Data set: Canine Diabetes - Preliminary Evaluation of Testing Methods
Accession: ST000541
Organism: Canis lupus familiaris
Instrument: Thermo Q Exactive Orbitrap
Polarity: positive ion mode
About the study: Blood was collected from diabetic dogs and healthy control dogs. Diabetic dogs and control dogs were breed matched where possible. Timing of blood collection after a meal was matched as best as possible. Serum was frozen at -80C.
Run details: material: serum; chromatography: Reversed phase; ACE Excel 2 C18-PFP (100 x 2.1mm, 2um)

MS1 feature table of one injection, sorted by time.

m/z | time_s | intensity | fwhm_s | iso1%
89.0081 | 743 | 4.0e5 | 1 | -
102.0066 | 743 | 1.9e5 | 3 | -
89.0081 | 744 | 4.4e5 | 1 | -
177.0542 | 744 | 7.6e5 | 3 | 11
223.0958 | 744 | 6.8e5 | 3 | 14
149.0230 | 744 | 2.0e5 | 2 | -
354.2839 | 744 | 9.2e5 | 3 | 21
82.0221 | 744 | 3.8e5 | 10 | -
470.3497 | 745 | 3.5e5 | 10 | -
92.5031 | 745 | 1.6e5 | 2 | -
380.2549 | 745 | 2.4e5 | 2 | -
470.8514 | 745 | 1.7e5 | 9 | -
272.2576 | 745 | 1.8e5 | 3 | 21
89.0081 | 746 | 4.1e5 | 2 | -
565.4096 | 746 | 2.9e5 | 9 | 56
191.1425 | 747 | 9.1e5 | 2 | 15
545.3416 | 747 | 2.0e5 | 5 | -
291.6460 | 748 | 1.6e5 | 5 | 34
544.3386 | 748 | 5.1e5 | 6 | -
89.0081 | 748 | 4.8e5 | 3 | -
89.0081 | 749 | 4.0e5 | 1 | -
82.5371 | 750 | 1.8e5 | 36 | -
278.2082 | 750 | 3.1e5 | 8 | -
543.3964 | 750 | 2.8e5 | 9 | 58
638.4573 | 750 | 1.8e5 | 5 | 28
311.1845 | 750 | 1.7e5 | 2 | 29
89.0080 | 750 | 4.3e5 | 1 | -
83.5168 | 751 | 1.6e5 | 15 | -
422.3194 | 752 | 5.1e5 | 3 | -
258.6166 | 752 | 2.2e5 | 2 | 27
228.1195 | 752 | 1.3e6 | 2 | 26
773.4923 | 752 | 4.9e5 | 2 | 47
257.6190 | 752 | 4.8e5 | 2 | 28
89.0080 | 752 | 4.1e5 | 1 | -
236.1057 | 752 | 2.4e5 | 2 | 32
419.3002 | 752 | 1.9e5 | 2 | 33
768.5372 | 752 | 5.5e5 | 2 | 44
407.3005 | 752 | 7.9e5 | 3 | 26
84.0637 | 752 | 5.6e5 | 66 | -
520.3388 | 752 | 4.2e5 | 6 | 37
448.3365 | 752 | 2.6e5 | 8 | 21
74.0600 | 753 | 4.7e5 | 1 | -
542.3229 | 753 | 7.4e5 | 2 | 35
92.5031 | 753 | 1.7e5 | 2 | -
290.6383 | 753 | 2.2e5 | 2 | 27
468.3075 | 754 | 8.7e5 | 2 | 25
256.2263 | 754 | 3.8e5 | 13 | 18
199.1687 | 754 | 9.4e5 | 3 | 14
209.1531 | 754 | 7.6e5 | 3 | 13
111.1165 | 754 | 5.3e5 | 2 | 10
217.1792 | 754 | 2.9e5 | 3 | 13
616.4438 | 754 | 1.9e5 | 10 | 32
74.0600 | 754 | 5.2e5 | 53 | -
502.2918 | 754 | 3.9e5 | 3 | 32
193.1219 | 754 | 1.9e5 | 3 | -
89.0081 | 755 | 4.3e5 | 1 | -
102.0064 | 755 | 1.7e5 | 6 | -
89.0081 | 755 | 4.7e5 | 1 | -
179.1062 | 756 | 1.1e6 | 3 | 13
99.0137 | 756 | 1.8e5 | 2 | -
521.3836 | 757 | 3.0e5 | 9 | -
211.1323 | 757 | 2.9e5 | 2 | 13
500.2762 | 757 | 1.9e5 | 2 | 35
594.4312 | 757 | 1.8e5 | 11 | 66
341.1460 | 757 | 1.6e5 | 2 | 23
263.1020 | 758 | 2.4e5 | 2 | -
110.9895 | 758 | 1.6e5 | 11 | -
219.1123 | 758 | 3.0e5 | 2 | 13
209.1167 | 758 | 1.1e6 | 2 | 13
494.3230 | 758 | 2.3e5 | 3 | 28
89.0081 | 759 | 5.2e5 | 3 | -
92.5031 | 759 | 1.7e5 | 5 | -
99.0138 | 759 | 1.9e5 | 7 | -
518.3232 | 759 | 2.4e5 | 3 | -
104.1068 | 760 | 4.1e5 | 3 | -
290.2082 | 760 | 2.9e5 | 2 | 16
268.2263 | 760 | 2.4e5 | 2 | 19
300.6215 | 760 | 1.8e5 | 2 | 33
564.3051 | 760 | 1.7e5 | 2 | 30
111.0514 | 760 | 1.6e5 | 8 | -
290.6383 | 761 | 8.5e5 | 2 | 31
299.6245 | 761 | 4.1e5 | 2 | 35
298.6246 | 761 | 2.1e5 | 2 | 41
217.1036 | 761 | 1.6e5 | 2 | -
91.0084 | 761 | 2.1e5 | 39 | -
180.1015 | 761 | 4.1e5 | 2 | 10
499.3707 | 761 | 2.6e5 | 10 | 21
299.2570 | 762 | 1.6e5 | 2 | 26
219.1948 | 762 | 1.9e5 | 3 | -
92.5031 | 763 | 1.6e5 | 2 | -
89.0081 | 763 | 4.6e5 | 2 | -
544.3375 | 764 | 3.9e5 | 9 | 35
572.4171 | 764 | 2.0e5 | 8 | -
89.0081 | 765 | 4.8e5 | 3 | -
520.3386 | 765 | 3.3e5 | 7 | 32
477.3574 | 765 | 2.0e5 | 9 | -
208.0983 | 766 | 1.2e6 | 3 | 21
91.5044 | 766 | 1.2e6 | 20 | -
197.1531 | 766 | 1.7e5 | 6 | -
437.1922 | 766 | 3.4e5 | 3 | 24
228.6116 | 766 | 1.6e5 | 1 | -
99.0137 | 766 | 1.8e5 | 6 | -
281.2466 | 767 | 2.3e5 | 3 | 23
299.2570 | 767 | 2.9e5 | 2 | 16
219.1374 | 767 | 1.8e5 | 2 | -
70.0124 | 767 | 2.6e5 | 3 | -
197.5364 | 768 | 2.0e5 | 3 | 37
550.4053 | 768 | 1.7e5 | 11 | -
266.6384 | 768 | 3.7e5 | 3 | 26
104.1067 | 768 | 2.1e5 | 6 | -
92.5031 | 768 | 1.7e5 | 1 | -
89.0081 | 768 | 5.2e5 | 4 | -
92.5031 | 769 | 1.9e5 | 2 | -
263.1998 | 769 | 1.3e6 | 2 | 18
111.0509 | 769 | 1.9e5 | 6 | -
227.1999 | 771 | 1.8e5 | 3 | -
111.0509 | 771 | 2.0e5 | 2 | -
92.5031 | 771 | 2.0e5 | 1 | -
249.1819 | 771 | 1.6e5 | 2 | -
89.0081 | 771 | 5.4e5 | 2 | -
70.0124 | 771 | 2.7e5 | 19 | -
223.1322 | 772 | 4.3e5 | 2 | 13
110.9890 | 773 | 1.8e5 | 4 | -
89.0081 | 773 | 4.9e5 | 2 | -
478.2918 | 773 | 2.5e5 | 2 | 28
251.1634 | 774 | 2.3e5 | 2 | -
294.2630 | 774 | 2.2e5 | 2 | 18
277.2365 | 774 | 1.6e5 | 2 | 16
91.0084 | 774 | 2.5e5 | 18 | -
299.2184 | 774 | 2.2e5 | 3 | 20
502.2917 | 775 | 4.3e5 | 2 | 28
111.0510 | 775 | 1.9e5 | 5 | -
110.5219 | 775 | 1.2e6 | 179 | -
89.0081 | 776 | 5.9e5 | 3 | -
526.2917 | 776 | 3.5e5 | 2 | 32
92.5031 | 776 | 2.1e5 | 8 | -
230.2470 | 776 | 1.8e5 | 3 | -
219.1373 | 777 | 7.4e5 | 2 | 26
228.1237 | 777 | 6.8e5 | 2 | 21
317.2676 | 777 | 5.9e5 | 2 | -
185.1531 | 777 | 3.0e5 | 6 | 13
281.2466 | 777 | 7.0e5 | 2 | 21
255.1923 | 777 | 3.5e5 | 3 | 19
339.2496 | 777 | 2.7e5 | 2 | 18
233.2104 | 777 | 2.7e5 | 2 | 16
229.1212 | 777 | 2.3e5 | 2 | 27
227.1235 | 777 | 1.8e5 | 2 | 27
91.0274 | 777 | 2.9e5 | 32 | -
484.3837 | 777 | 2.0e5 | 9 | 28
288.6324 | 778 | 5.7e5 | 3 | 36
279.6461 | 779 | 8.1e5 | 3 | 33
89.0080 | 779 | 5.1e5 | 2 | -
542.3204 | 779 | 3.7e5 | 3 | 29
287.6324 | 779 | 2.8e5 | 3 | 36
140.0679 | 779 | 1.3e6 | 10 | -
289.6300 | 779 | 2.5e5 | 3 | 38
99.0138 | 779 | 1.9e5 | 9 | -
291.6460 | 779 | 6.6e5 | 2 | 32
300.6324 | 779 | 4.5e5 | 3 | 33
566.3204 | 779 | 2.4e5 | 2 | 30
299.6325 | 779 | 2.1e5 | 2 | 34
89.0081 | 780 | 5.5e5 | 2 | -
233.1893 | 780 | 4.6e5 | 2 | 17
301.6300 | 780 | 1.8e5 | 2 | 45
303.6460 | 780 | 1.7e5 | 2 | 38
568.3384 | 780 | 7.8e5 | 2 | 33
440.3571 | 780 | 2.8e5 | 5 | 27
250.1179 | 781 | 5.6e5 | 2 | 12
82.0221 | 781 | 2.5e5 | 7 | -
92.5031 | 781 | 2.0e5 | 1 | -
84.0637 | 782 | 4.7e5 | 8 | -
259.1896 | 782 | 2.9e5 | 2 | 18
258.6227 | 782 | 2.1e5 | 2 | 26
267.6090 | 783 | 2.0e5 | 2 | 27
282.6225 | 783 | 1.8e5 | 2 | 40
291.6091 | 783 | 1.6e5 | 2 | 29
270.6226 | 783 | 1.6e5 | 3 | 34
502.2917 | 783 | 1.2e6 | 2 | 28
526.2917 | 783 | 1.0e6 | 2 | 33
482.3230 | 783 | 5.9e5 | 3 | 28
197.1895 | 783 | 2.0e5 | 10 | 17
396.3308 | 783 | 4.3e5 | 5 | 23
91.0083 | 784 | 2.6e5 | 3 | -
401.2869 | 784 | 1.7e5 | 6 | 27
89.0081 | 784 | 5.7e5 | 4 | -
110.9890 | 784 | 2.1e5 | 8 | -
99.0138 | 784 | 1.8e5 | 4 | -
92.5031 | 785 | 2.1e5 | 5 | -
209.1531 | 785 | 9.0e5 | 3 | 15
91.0083 | 785 | 2.4e5 | 4 | -
89.0081 | 785 | 4.8e5 | 3 | -
111.0510 | 785 | 2.1e5 | 9 | -
99.0137 | 786 | 1.8e5 | 3 | -
303.6460 | 786 | 4.6e5 | 3 | 38
590.3206 | 786 | 3.3e5 | 2 | 26
335.2780 | 786 | 2.2e5 | 5 | 20
311.6323 | 786 | 2.0e5 | 2 | 34
313.6300 | 786 | 1.7e5 | 3 | 43
566.3203 | 786 | 8.3e5 | 3 | 34
352.3063 | 786 | 4.3e5 | 5 | 23
312.6324 | 786 | 4.2e5 | 3 | 34
357.2602 | 786 | 2.3e5 | 7 | -
301.6302 | 787 | 5.3e5 | 3 | 41
120.0253 | 787 | 3.4e5 | 3 | -
299.1340 | 787 | 2.3e5 | 3 | -
300.6325 | 787 | 1.3e6 | 3 | 32
299.6325 | 787 | 6.4e5 | 2 | 35
287.6325 | 787 | 1.3e6 | 3 | 30
289.6302 | 787 | 1.2e6 | 3 | -
290.6296 | 787 | 2.5e5 | 3 | 31
548.2991 | 787 | 2.0e5 | 2 | 59
539.3117 | 787 | 1.7e5 | 2 | 65
287.1341 | 788 | 4.6e5 | 3 | -
197.1531 | 788 | 2.2e5 | 6 | -
104.1068 | 788 | 7.6e5 | 4 | -
92.5031 | 788 | 1.7e5 | 2 | -
290.1317 | 788 | 3.9e5 | 3 | -
295.1896 | 788 | 3.6e5 | 3 | 19
89.5065 | 788 | 1.3e6 | 1 | -
239.1271 | 788 | 9.6e5 | 2 | 14
99.0137 | 789 | 1.8e5 | 2 | -
92.5030 | 789 | 1.6e5 | 1 | -
89.0081 | 789 | 5.3e5 | 2 | -
308.2786 | 789 | 4.3e5 | 5 | -
110.9896 | 789 | 2.1e5 | 2 | -
228.2679 | 789 | 6.1e5 | 6 | 18
313.2341 | 789 | 3.4e5 | 10 | 17
291.2521 | 789 | 2.6e5 | 6 | 21
140.0679 | 789 | 1.2e6 | 9 | 5
431.3146 | 790 | 1.9e5 | 2 | 25
89.0081 | 790 | 5.8e5 | 1 | -
111.0507 | 790 | 2.1e5 | 4 | -
110.9885 | 791 | 2.2e5 | 3 | -
440.3571 | 791 | 1.8e5 | 3 | 33
109.0225 | 791 | 1.0e6 | 176 | -
70.0124 | 791 | 2.1e5 | 8 | -
92.5031 | 792 | 2.1e5 | 6 | -
89.0081 | 793 | 6.2e5 | 3 | -
199.1687 | 793 | 4.1e5 | 3 | 13
91.0084 | 793 | 2.7e5 | 4 | -
269.2081 | 793 | 1.8e5 | 6 | -
570.3540 | 793 | 6.0e5 | 3 | 34
358.2940 | 794 | 3.0e5 | 3 | 19
396.3308 | 794 | 2.2e5 | 3 | 26
116.5240 | 795 | 3.4e5 | 70 | -
454.2917 | 795 | 2.7e5 | 3 | -
111.0504 | 795 | 2.0e5 | 3 | -
91.0083 | 795 | 2.6e5 | 3 | -
89.0081 | 795 | 6.2e5 | 3 | -
528.3075 | 796 | 3.1e5 | 2 | 33
508.3388 | 796 | 2.0e5 | 5 | 28
255.2309 | 796 | 3.2e5 | 3 | 15
99.0138 | 796 | 2.1e5 | 10 | -
89.0081 | 797 | 6.1e5 | 2 | -
70.0124 | 797 | 1.7e5 | 4 | -
302.3044 | 798 | 7.6e5 | 3 | 19
352.3059 | 798 | 1.9e5 | 3 | -
111.0507 | 799 | 2.3e5 | 17 | -
91.0083 | 799 | 2.8e5 | 4 | -
546.3540 | 799 | 2.2e5 | 3 | -
89.0081 | 799 | 6.1e5 | 2 | -
313.6401 | 800 | 4.6e5 | 3 | 33
304.6538 | 800 | 4.0e5 | 2 | 35
312.6402 | 800 | 1.7e5 | 3 | 39
314.6377 | 800 | 2.0e5 | 2 | 40
313.2341 | 801 | 2.7e5 | 4 | 16
91.0084 | 801 | 2.8e5 | 4 | -
308.2786 | 801 | 2.4e5 | 4 | 22
82.0221 | 801 | 2.0e5 | 14 | -
291.2521 | 801 | 1.6e5 | 4 | 24
70.0125 | 801 | 2.0e5 | 12 | -
92.5032 | 801 | 2.3e5 | 7 | -
130.5330 | 801 | 1.6e5 | 104 | -
267.1710 | 801 | 2.6e5 | 2 | 15
288.1593 | 802 | 4.5e5 | 3 | 29
518.3206 | 802 | 3.4e5 | 3 | 26
297.1458 | 802 | 5.8e5 | 3 | 34
296.1458 | 802 | 2.6e5 | 3 | -
298.1434 | 802 | 2.1e5 | 3 | 38
317.6590 | 802 | 2.0e5 | 3 | 35
370.2940 | 802 | 1.6e5 | 3 | -
258.2784 | 803 | 2.1e5 | 3 | 20
124.0867 | 803 | 1.1e6 | 124 | -
193.5035 | 803 | 2.1e5 | 24 | -
167.9982 | 803 | 2.0e5 | 111 | -
167.0700 | 804 | 9.9e5 | 2 | 9
89.0081 | 804 | 6.4e5 | 4 | -
200.2004 | 804 | 1.7e5 | 2 | -
111.5187 | 804 | 6.2e5 | 85 | -
91.0081 | 805 | 2.4e5 | 2 | -
89.0081 | 806 | 6.4e5 | 1 | -
396.3310 | 806 | 2.2e5 | 3 | 24
99.0138 | 806 | 1.7e5 | 5 | -
296.6353 | 807 | 1.9e5 | 3 | 23
89.0081 | 808 | 5.8e5 | 1 | -
269.2083 | 808 | 1.8e5 | 5 | 10
292.6539 | 808 | 1.7e5 | 3 | 34
546.3541 | 808 | 1.3e6 | 3 | 33
301.6404 | 808 | 2.5e5 | 3 | 37
92.5031 | 808 | 2.4e5 | 4 | -
110.9901 | 809 | 2.3e5 | 5 | -
89.0081 | 809 | 6.6e5 | 3 | -
214.2523 | 809 | 9.2e5 | 3 | 13
352.3053 | 810 | 8.5e5 | 2 | 23
91.0084 | 810 | 3.0e5 | 11 | -
357.2601 | 810 | 5.1e5 | 3 | 22
223.9877 | 810 | 4.4e5 | 202 | -
335.2779 | 810 | 4.4e5 | 2 | 20
99.0137 | 810 | 1.8e5 | 33 | -
92.5031 | 811 | 2.2e5 | 2 | -
89.0080 | 811 | 5.5e5 | 1 | -
279.1583 | 812 | 6.2e5 | 2 | 14
89.0081 | 812 | 4.7e5 | 2 | -
149.0230 | 812 | 3.6e5 | 2 | -
167.0334 | 812 | 3.2e5 | 2 | 12
298.6449 | 812 | 2.7e5 | 3 | -
267.6457 | 813 | 6.9e5 | 4 | -
499.3479 | 813 | 3.1e5 | 3 | -
523.2991 | 813 | 2.2e5 | 2 | -
515.8146 | 813 | 1.6e5 | 3 | -
318.6567 | 813 | 8.1e5 | 3 | 36
84.0637 | 813 | 8.1e5 | 26 | -
309.2821 | 813 | 1.8e5 | 3 | -
525.7999 | 813 | 1.6e5 | 3 | 25
120.0253 | 813 | 4.0e5 | 5 | -
104.1068 | 813 | 7.6e5 | 4 | -
313.2340 | 813 | 7.1e5 | 3 | -
291.2521 | 813 | 6.4e5 | 3 | 20
524.2986 | 813 | 6.0e5 | 3 | 53
306.1510 | 813 | 5.9e5 | 3 | 31
296.6473 | 813 | 4.3e5 | 4 | -
307.1489 | 813 | 2.6e5 | 2 | 20
268.1474 | 813 | 2.1e5 | 4 | -
991.6715 | 813 | 1.2e6 | 2 | 51
308.2786 | 813 | 9.1e5 | 3 | -
519.3239 | 813 | 6.6e5 | 4 | -
295.6473 | 813 | 5.7e5 | 3 | -
316.6591 | 813 | 2.7e5 | 3 | 30
298.1434 | 814 | 8.3e5 | 4 | -
515.3117 | 814 | 3.1e5 | 2 | 16
125.5294 | 814 | 1.8e5 | 76 | -
89.0081 | 815 | 5.6e5 | 1 | -
92.5031 | 815 | 2.1e5 | 3 | -
89.5066 | 815 | 1.3e6 | 2 | -
199.1688 | 815 | 6.0e5 | 3 | 13
444.3076 | 816 | 5.1e5 | 2 | 25
457.3027 | 816 | 1.6e5 | 2 | 35
289.6406 | 816 | 1.9e5 | 4 | -
89.5066 | 816 | 1.3e6 | 1 | -
110.9905 | 816 | 2.1e5 | 2 | -
92.5031 | 817 | 2.2e5 | 4 | -
91.0083 | 818 | 2.7e5 | 2 | -
480.3075 | 818 | 7.5e5 | 3 | 32
247.2260 | 818 | 3.3e5 | 2 | 18
89.0081 | 818 | 6.3e5 | 2 | -
269.2080 | 818 | 4.1e5 | 2 | -
119.0134 | 818 | 2.0e5 | 45 | -
89.0081 | 820 | 6.7e5 | 2 | -
110.9890 | 820 | 2.4e5 | 5 | -
70.9910 | 820 | 1.6e5 | 5 | -
170.0961 | 821 | 2.5e5 | 2 | -
91.0274 | 821 | 1.6e5 | 8 | -
156.9902 | 821 | 3.9e5 | 296 | -
281.2467 | 822 | 3.7e5 | 2 | 18
299.2572 | 822 | 2.6e5 | 3 | 22
91.0084 | 822 | 3.0e5 | 4 | -
140.0679 | 823 | 7.0e5 | 18 | -
544.3359 | 824 | 1.2e6 | 3 | 34
104.1068 | 824 | 3.7e5 | 5 | -
195.9929 | 824 | 6.7e5 | 139 | -
290.6378 | 824 | 5.6e5 | 4 | 34
280.6539 | 824 | 8.5e5 | 4 | 31
310.1533 | 824 | 6.9e5 | 4 | 34
288.6403 | 824 | 6.7e5 | 4 | 30
288.1419 | 824 | 2.6e5 | 4 | -
311.1511 | 825 | 3.3e5 | 3 | 30
92.5031 | 826 | 2.6e5 | 9 | -
108.0227 | 826 | 1.8e5 | 56 | -
91.0083 | 826 | 3.2e5 | 3 | -
482.3594 | 827 | 3.7e5 | 4 | 27
251.0694 | 827 | 2.1e5 | 2 | 21
279.1008 | 827 | 4.2e5 | 2 | 21
347.1243 | 827 | 1.6e5 | 2 | -
89.0081 | 828 | 6.3e5 | 5 | -
70.9909 | 828 | 1.6e5 | 2 | -
92.5031 | 828 | 2.8e5 | 3 | -
91.0083 | 828 | 3.1e5 | 1 | -
91.0083 | 829 | 3.0e5 | 1 | -
572.3698 | 830 | 2.1e5 | 3 | 39
70.9909 | 830 | 1.6e5 | 1 | -
89.0081 | 830 | 6.8e5 | 3 | -
204.1378 | 830 | 6.5e5 | 2 | 14
113.5180 | 830 | 4.1e5 | 274 | -
130.5215 | 830 | 8.5e5 | 122 | -
91.0082 | 830 | 3.1e5 | 1 | -
98.0135 | 830 | 1.2e6 | 249 | -
110.9889 | 832 | 2.8e5 | 17 | -
91.0083 | 832 | 2.9e5 | 2 | -
70.9910 | 832 | 1.6e5 | 2 | -
89.0080 | 832 | 6.7e5 | 2 | -
